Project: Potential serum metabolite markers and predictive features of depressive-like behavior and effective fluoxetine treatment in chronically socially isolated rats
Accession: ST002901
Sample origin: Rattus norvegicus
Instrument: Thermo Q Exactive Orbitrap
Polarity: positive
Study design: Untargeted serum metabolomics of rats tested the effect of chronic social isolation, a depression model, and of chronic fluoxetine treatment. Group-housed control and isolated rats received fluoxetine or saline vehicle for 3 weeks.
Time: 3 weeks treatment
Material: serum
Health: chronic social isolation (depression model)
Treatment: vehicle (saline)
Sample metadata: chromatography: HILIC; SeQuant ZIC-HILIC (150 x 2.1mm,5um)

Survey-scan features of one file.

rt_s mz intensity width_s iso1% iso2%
940 286.175 1.6e5 30 15 -
940 196.181 1.0e5 13 - -
940 238.089 4.9e4 112 - -
940 124.024 2.2e4 33 - -
940 124.041 2.1e4 56 - -
940 523.357 2.0e4 39 - -
943 210.121 1.3e5 13 - -
943 211.116 8.7e4 23 - -
943 190.131 5.9e4 30 - -
943 178.071 4.1e4 102 - -
943 172.108 4.1e4 20 - -
943 233.098 3.4e4 16 - -
943 158.154 3.1e4 122 - -
943 133.063 3.0e4 39 - -
943 352.320 2.8e4 138 - -
943 193.062 2.7e4 66 - -
947 79.029 2.5e5 350 - -
947 175.127 2.1e5 13 - -
947 164.920 1.0e5 20 - -
947 170.128 8.0e4 16 - -
947 183.965 6.4e4 13 - -
947 171.113 4.4e4 23 - -
947 307.160 4.0e4 16 - -
947 124.058 3.9e4 171 - -
947 228.232 3.8e4 135 - -
947 153.102 3.8e4 20 - -
947 198.004 2.3e4 115 - -
947 80.037 2.2e4 145 - -
950 203.139 1.2e6 13 9 -
950 61.040 8.8e5 135 - -
950 114.066 7.6e5 16 - -
950 160.097 1.3e5 211 - -
950 205.154 8.7e4 16 - -
950 171.076 8.1e4 36 - -
950 142.938 7.0e4 16 - -
950 140.107 5.7e4 16 - -
950 272.160 5.4e4 20 - -
950 178.122 5.2e4 413 - -
950 157.060 4.8e4 16 - -
950 178.990 2.5e4 76 - -
950 256.091 2.1e4 56 - -
950 116.075 2.0e4 30 - -
950 127.072 2.0e4 30 - -
953 84.081 7.9e5 36 - -
953 109.076 2.7e5 16 - -
953 204.134 2.7e5 13 - -
953 171.089 2.3e5 16 - -
953 205.118 2.2e5 13 - -
953 126.102 1.3e5 16 - -
953 125.084 5.7e4 10 - -
953 391.283 4.2e4 95 - -
953 273.040 3.8e4 13 - -
953 147.112 3.5e4 43 - -
953 125.038 3.2e4 59 - -
953 195.005 2.6e4 73 - -
953 388.341 2.5e4 46 - -
953 249.105 2.5e4 135 - -
953 117.102 2.4e4 23 - -
953 154.086 2.1e4 16 - -
957 192.074 5.7e5 13 9 -
957 276.155 4.7e5 13 11 -
957 214.056 1.3e5 13 - -
957 83.055 9.8e4 29 - -
957 119.118 8.8e4 13 - -
957 144.113 8.8e4 13 - -
960 60.056 3.4e5 16 - -
960 208.180 2.4e5 13 - -
960 71.013 2.2e4 158 - -
963 126.066 5.4e4 688 - -
966 156.071 8.2e5 13 - -
966 67.042 2.1e5 102 - -
966 61.029 1.7e5 267 - -
966 165.094 1.6e5 13 - -
966 83.070 7.4e4 20 - -
966 224.139 7.2e4 13 - -
966 355.109 6.0e4 16 - -
966 282.155 4.6e4 13 - -
966 356.351 4.5e4 26 - -
966 137.071 3.5e4 105 - -
966 182.009 3.2e4 105 - -
966 226.164 2.9e4 155 - -
966 178.086 2.8e4 135 - -
966 72.044 2.0e4 26 - -
970 164.084 1.5e6 13 - -
970 93.045 1.1e6 13 - -
970 114.066 8.4e5 89 - -
970 311.145 7.4e5 13 15 -
970 130.159 6.6e5 62 - -
970 164.090 6.3e5 13 - -
970 187.070 6.3e5 16 - -
970 84.057 6.1e5 105 - -
970 111.055 5.2e5 16 - -
970 200.040 4.5e5 23 7 -
970 117.076 4.0e5 13 - -
970 112.087 4.0e5 13 - -
970 111.068 4.0e5 13 - -
970 333.127 3.1e5 13 - -
970 82.052 3.0e5 13 - -
970 60.045 2.7e5 102 - -
970 112.050 2.6e5 691 - -
970 320.157 2.3e5 13 - -
970 138.066 2.0e5 13 - -
970 139.050 1.8e5 13 - -
970 256.001 1.8e5 20 - -
970 117.082 1.7e5 13 - -
970 218.149 1.7e5 16 - -
970 102.128 1.5e5 825 - -
970 167.092 1.5e5 13 - -
970 66.034 1.3e5 806 - -
970 365.065 1.3e5 13 - -
970 224.051 1.1e5 16 - -
970 342.138 1.0e5 13 - -
970 194.032 8.6e4 13 - -
970 134.071 7.9e4 13 - -
970 333.115 7.5e4 13 - -
970 107.060 7.3e4 36 - -
970 141.102 7.0e4 13 - -
970 136.087 6.4e4 13 - -
970 139.086 6.2e4 20 - -
970 159.113 5.7e4 16 - -
970 146.060 5.5e4 354 - -
970 520.133 5.4e4 13 - -
970 148.097 5.1e4 75 - -
970 121.039 4.6e4 16 - -
970 270.017 4.0e4 26 - -
970 215.125 3.5e4 26 - -
970 122.060 2.9e4 109 - -
970 242.102 2.8e4 53 - -
970 147.084 2.7e4 20 - -
970 265.012 2.6e4 13 - -
970 134.081 2.6e4 132 - -
970 119.060 2.3e4 125 - -
973 328.320 6.3e4 321 - -
973 377.091 6.1e4 16 - -
973 289.150 6.1e4 20 - -
973 387.046 4.7e4 16 - -
973 100.079 3.6e4 39 - -
973 100.072 3.2e4 49 - -
973 165.112 3.1e4 29 - -
973 240.131 2.9e4 13 - -
976 182.140 6.4e4 13 - -
976 126.091 3.2e4 165 - -
976 123.091 2.5e4 105 - -
979 88.076 9.7e5 16 - -
979 60.056 3.2e5 23 - -
979 151.035 2.7e5 40 - -
979 61.029 1.6e5 43 - -
983 144.102 3.6e5 17 - -
983 219.082 1.9e5 26 - -
983 260.171 1.7e5 20 - -
983 116.107 1.7e5 33 - -
983 256.299 1.1e5 668 - -
983 299.182 3.0e4 138 - -
983 117.102 2.6e4 36 - -
986 130.122 2.1e5 13 - -
986 223.144 1.6e5 13 - -
986 83.041 5.6e4 20 - -
986 83.080 4.8e4 53 - -
989 175.127 1.6e6 16 - -
989 175.125 1.1e6 16 - -
989 70.065 7.1e5 16 - -
989 175.109 5.6e5 16 - -
989 523.341 5.3e5 16 - -
989 114.102 3.9e5 16 - -
989 175.105 2.1e5 13 - -
989 87.078 7.4e4 10 - -
993 197.000 1.6e6 13 - -
993 154.990 1.1e6 13 - -
993 275.043 7.4e5 13 - -
993 224.011 7.0e5 13 - -
993 138.995 6.1e5 13 - -
993 184.124 5.6e5 16 - -
993 270.064 4.2e5 13 - -
993 359.238 3.9e5 13 - -
993 139.988 3.8e5 13 - -
993 371.212 3.6e5 20 - -
993 196.016 3.5e5 16 - -
993 110.020 3.5e5 13 - -
993 199.001 3.1e5 16 - -
993 157.108 2.9e5 16 - -
993 181.014 2.9e5 13 - -
993 403.149 2.8e5 13 - -
993 180.021 2.6e5 16 - -
993 67.042 2.4e5 26 - -
993 131.129 2.4e5 13 - -
993 181.988 2.1e5 16 - -
993 180.989 1.8e5 16 - -
993 179.090 1.7e5 16 - -
993 141.958 1.5e5 16 - -
993 184.129 1.5e5 13 - -
993 186.980 1.4e5 20 - -
993 141.983 1.4e5 13 - -
993 138.105 1.4e5 16 - -
993 83.068 1.2e5 40 - -
993 167.104 1.2e5 16 - -
993 200.996 1.1e5 20 - -
993 169.977 1.0e5 20 - -
993 207.109 1.0e5 16 - -
993 153.010 1.0e5 20 - -
993 83.051 9.9e4 13 - -
